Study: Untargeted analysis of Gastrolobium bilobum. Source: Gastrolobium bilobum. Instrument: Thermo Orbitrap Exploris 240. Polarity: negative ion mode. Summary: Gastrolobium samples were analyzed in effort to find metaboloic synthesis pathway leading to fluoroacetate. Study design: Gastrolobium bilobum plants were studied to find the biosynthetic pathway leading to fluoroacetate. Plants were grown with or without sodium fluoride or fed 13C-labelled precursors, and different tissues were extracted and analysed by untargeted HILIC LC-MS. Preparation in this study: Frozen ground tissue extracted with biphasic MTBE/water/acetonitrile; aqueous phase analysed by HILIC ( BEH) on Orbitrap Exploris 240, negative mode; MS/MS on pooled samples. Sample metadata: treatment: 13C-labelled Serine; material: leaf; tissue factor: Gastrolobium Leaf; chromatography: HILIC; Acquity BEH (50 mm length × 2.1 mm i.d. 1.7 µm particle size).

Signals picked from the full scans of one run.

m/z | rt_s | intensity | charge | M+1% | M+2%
424.1196 | 13 | 5.5e4 | - | - | -
146.9660 | 13 | 4.9e5 | - | - | -
271.2278 | 13 | 3.5e5 | 1 | 14 | -
349.2098 | 13 | 2.0e5 | - | - | -
257.8192 | 13 | 1.8e5 | - | - | -
201.1497 | 13 | 1.4e5 | - | - | -
159.0663 | 13 | 9.2e4 | - | - | -
427.3065 | 13 | 8.9e4 | - | - | -
238.0722 | 13 | 8.1e4 | - | - | -
363.1792 | 13 | 7.1e4 | - | - | -
213.8798 | 13 | 6.0e4 | - | - | -
231.0874 | 13 | 5.4e4 | - | - | -
162.9399 | 13 | 4.9e4 | - | - | -
404.1927 | 14 | 4.3e5 | 1 | 23 | -
256.1919 | 14 | 2.1e5 | - | - | -
343.2135 | 14 | 2.1e5 | - | - | -
115.0149 | 14 | 2.1e5 | - | - | -
171.1027 | 14 | 2.0e5 | - | - | -
366.1995 | 14 | 1.9e5 | - | - | -
141.0921 | 14 | 1.7e5 | - | - | -
287.2227 | 14 | 1.6e5 | - | - | -
339.1806 | 14 | 1.3e5 | - | - | -
455.1898 | 14 | 9.7e4 | - | - | -
474.2342 | 14 | 7.8e4 | - | - | -
362.1720 | 14 | 7.1e4 | - | - | -
136.8917 | 14 | 6.3e4 | - | - | -
357.1006 | 14 | 6.1e4 | - | - | -
390.2136 | 14 | 5.4e4 | - | - | -
231.1238 | 14 | 5.2e4 | - | - | -
441.1218 | 14 | 5.2e4 | - | - | -
253.1446 | 14 | 5.5e5 | 1 | 15 | -
256.1554 | 14 | 3.4e5 | 1 | 16 | -
327.2177 | 14 | 2.4e5 | - | - | -
291.1238 | 14 | 9.5e4 | - | - | -
306.1195 | 14 | 8.8e4 | - | - | -
392.1563 | 14 | 6.9e4 | - | - | -
426.1742 | 14 | 6.8e4 | - | - | -
183.0663 | 14 | 6.4e4 | - | - | -
353.1998 | 14 | 5.9e4 | - | - | -
250.1450 | 14 | 5.0e4 | - | - | -
221.0819 | 14 | 6.3e5 | 1 | 18 | -
329.1608 | 14 | 3.2e5 | 1 | 26 | -
515.2133 | 14 | 2.1e5 | - | - | -
297.1345 | 14 | 1.8e5 | - | - | -
417.1773 | 14 | 1.7e5 | - | - | -
282.1712 | 14 | 1.2e5 | - | - | -
385.1139 | 14 | 1.1e5 | - | - | -
383.0024 | 14 | 2.9e5 | - | - | -
427.1609 | 14 | 2.8e5 | - | - | -
395.0986 | 14 | 2.3e5 | - | - | -
315.1813 | 14 | 1.4e5 | - | - | -
231.9921 | 14 | 1.2e5 | - | - | -
169.8340 | 14 | 9.6e4 | - | - | -
399.2754 | 14 | 7.0e4 | - | - | -
430.1719 | 14 | 7.0e4 | - | - | -
236.8307 | 14 | 5.5e4 | - | - | -
272.9345 | 14 | 3.0e5 | - | - | -
99.0088 | 14 | 2.8e5 | - | - | -
342.1012 | 14 | 2.7e5 | - | - | -
359.0986 | 14 | 2.5e5 | - | - | -
416.1926 | 14 | 2.2e5 | - | - | -
403.1610 | 14 | 2.0e5 | - | - | -
310.1637 | 14 | 1.8e5 | - | - | -
263.0408 | 14 | 1.4e5 | - | - | -
251.1267 | 14 | 1.4e5 | - | - | -
111.0088 | 14 | 1.3e5 | - | - | -
318.9395 | 14 | 1.2e5 | - | - | -
291.9086 | 14 | 1.1e5 | - | - | -
388.1070 | 14 | 1.1e5 | - | - | -
207.9186 | 14 | 9.6e4 | - | - | -
359.9429 | 14 | 7.6e4 | - | - | -
503.2495 | 14 | 7.5e4 | - | - | -
326.1375 | 14 | 7.2e4 | - | - | -
171.8315 | 14 | 7.1e4 | - | - | -
413.1090 | 14 | 6.9e4 | - | - | -
501.1975 | 14 | 6.6e4 | - | - | -
361.1509 | 14 | 6.0e4 | - | - | -
487.1826 | 14 | 5.8e4 | - | - | -
54.7540 | 14 | 5.7e4 | - | - | -
305.1719 | 14 | 3.3e5 | - | - | -
162.9029 | 14 | 2.1e5 | - | - | -
327.1810 | 14 | 2.0e5 | - | - | -
313.2387 | 14 | 1.7e5 | - | - | -
164.8998 | 14 | 1.5e5 | - | - | -
278.1533 | 14 | 1.5e5 | - | - | -
85.0295 | 14 | 1.3e5 | - | - | -
159.1026 | 14 | 1.2e5 | - | - | -
451.1609 | 14 | 1.1e5 | - | - | -
235.0976 | 14 | 9.8e4 | - | - | -
194.9886 | 14 | 5.1e4 | - | - | -
333.1191 | 14 | 5.1e4 | - | - | -
313.1655 | 14 | 2.2e5 | - | - | -
427.1243 | 14 | 1.5e5 | - | - | -
389.1455 | 14 | 1.2e5 | - | - | -
253.1082 | 14 | 9.6e4 | - | - | -
536.9862 | 14 | 9.2e4 | - | - | -
385.2594 | 14 | 8.1e4 | - | - | -
167.8367 | 14 | 8.0e4 | - | - | -
196.0252 | 14 | 7.7e4 | - | - | -
153.8686 | 14 | 7.7e4 | - | - | -
373.1136 | 14 | 7.2e4 | - | - | -
155.8657 | 14 | 5.0e4 | - | - | -
254.1763 | 15 | 2.6e5 | - | - | -
255.8222 | 15 | 1.8e5 | - | - | -
216.8769 | 15 | 1.7e5 | - | - | -
345.0829 | 15 | 1.6e5 | - | - | -
499.2006 | 15 | 1.4e5 | - | - | -
285.1707 | 15 | 1.4e5 | - | - | -
315.0540 | 15 | 1.4e5 | - | - | -
401.1086 | 15 | 1.3e5 | - | - | -
513.2160 | 15 | 1.3e5 | - | - | -
213.0768 | 15 | 1.0e5 | - | - | -
485.1854 | 15 | 6.8e4 | - | - | -
317.1968 | 15 | 5.8e4 | - | - | -
335.1831 | 15 | 5.2e4 | - | - | -
197.8080 | 15 | 5.6e5 | - | - | -
126.9050 | 15 | 5.5e5 | - | - | -
291.1562 | 15 | 3.7e5 | - | - | -
195.8109 | 15 | 3.5e5 | - | - | -
224.8035 | 15 | 2.5e5 | - | - | -
199.8050 | 15 | 2.3e5 | - | - | -
290.0882 | 15 | 1.9e5 | - | - | -
503.2136 | 15 | 1.9e5 | - | - | -
226.8012 | 15 | 1.5e5 | - | - | -
316.7390 | 15 | 7.9e4 | - | - | -
256.0408 | 15 | 5.7e5 | 1 | 15 | -
412.1560 | 15 | 5.0e5 | 1 | 29 | -
517.2289 | 15 | 3.1e5 | - | - | -
345.1922 | 15 | 1.7e5 | - | - | -
335.1504 | 15 | 1.5e5 | - | - | -
330.0411 | 15 | 1.5e5 | - | - | -
127.1129 | 15 | 1.4e5 | - | - | -
241.1074 | 15 | 1.4e5 | - | - | -
273.0435 | 15 | 1.1e5 | - | - | -
357.2283 | 15 | 9.8e4 | - | - | -
347.2439 | 15 | 4.2e5 | - | - | -
329.2331 | 15 | 3.7e5 | 1 | 21 | -
443.1376 | 15 | 2.1e5 | 1 | 26 | -
468.0775 | 15 | 1.9e5 | - | - | -
273.1709 | 15 | 1.8e5 | - | - | -
272.9987 | 15 | 1.6e5 | - | - | -
470.0743 | 15 | 1.6e5 | - | - | -
271.0009 | 15 | 1.6e5 | - | - | -
240.1606 | 15 | 1.5e5 | - | - | -
582.2502 | 15 | 1.2e5 | - | - | -
365.1950 | 15 | 1.2e5 | - | - | -
259.8162 | 15 | 8.4e4 | - | - | -
207.0663 | 15 | 6.6e4 | - | - | -
297.1530 | 15 | 5.8e5 | 1 | 19 | -
457.2056 | 15 | 4.0e5 | 1 | 22 | -
293.1395 | 15 | 3.3e5 | - | - | -
426.1353 | 15 | 1.9e5 | - | - | -
271.1552 | 15 | 1.7e5 | - | - | -
283.1104 | 15 | 1.6e5 | - | - | -
281.1426 | 15 | 1.3e5 | - | - | -
251.0156 | 15 | 1.2e5 | - | - | -
289.1656 | 15 | 1.1e5 | - | - | -
433.1088 | 15 | 1.1e5 | - | - | -
460.1275 | 15 | 9.5e4 | - | - | -
428.1903 | 15 | 9.5e4 | - | - | -
367.1758 | 15 | 8.5e4 | - | - | -
226.1451 | 15 | 8.3e4 | - | - | -
168.9634 | 15 | 7.3e4 | - | - | -
169.0507 | 15 | 5.5e4 | - | - | -
315.1814 | 15 | 6.0e5 | 1 | 14 | -
301.1657 | 15 | 4.7e5 | - | - | -
256.1126 | 15 | 4.0e5 | - | - | -
189.0769 | 15 | 3.3e5 | - | - | -
361.2234 | 15 | 2.4e5 | - | - | -
68.9958 | 15 | 1.2e5 | - | - | -
353.1605 | 15 | 1.1e5 | - | - | -
364.1614 | 15 | 1.0e5 | - | - | -
385.0753 | 15 | 1.0e5 | - | - | -
163.0401 | 15 | 9.7e4 | - | - | -
267.1239 | 15 | 8.7e4 | - | - | -
297.1706 | 15 | 8.5e4 | - | - | -
166.9986 | 15 | 7.3e4 | - | - | -
431.2284 | 15 | 6.0e4 | - | - | -
307.0591 | 16 | 5.2e5 | 1 | 19 | 29
279.1602 | 16 | 3.4e5 | - | - | -
288.1090 | 16 | 2.1e5 | - | - | -
270.0201 | 16 | 2.0e5 | - | - | -
213.1133 | 16 | 1.9e5 | - | - | -
275.1501 | 16 | 1.8e5 | - | - | -
285.1344 | 16 | 1.3e5 | - | - | -
239.1288 | 16 | 1.2e5 | - | - | -
273.1344 | 16 | 1.2e5 | - | - | -
305.2155 | 16 | 1.1e5 | - | - | -
207.1388 | 16 | 6.4e4 | - | - | -
190.8425 | 16 | 5.6e4 | - | - | -
245.0966 | 16 | 6.0e5 | - | - | -
397.1846 | 16 | 5.3e5 | - | - | -
113.0608 | 16 | 4.7e5 | - | - | -
257.1395 | 16 | 4.0e5 | 1 | 17 | -
325.1295 | 16 | 4.0e5 | - | - | -
429.1217 | 16 | 3.3e5 | - | - | -
459.1873 | 16 | 3.2e5 | - | - | -
179.0350 | 16 | 2.8e5 | - | - | -
272.0752 | 16 | 2.7e5 | - | - | -
361.1141 | 16 | 2.5e5 | - | - | -
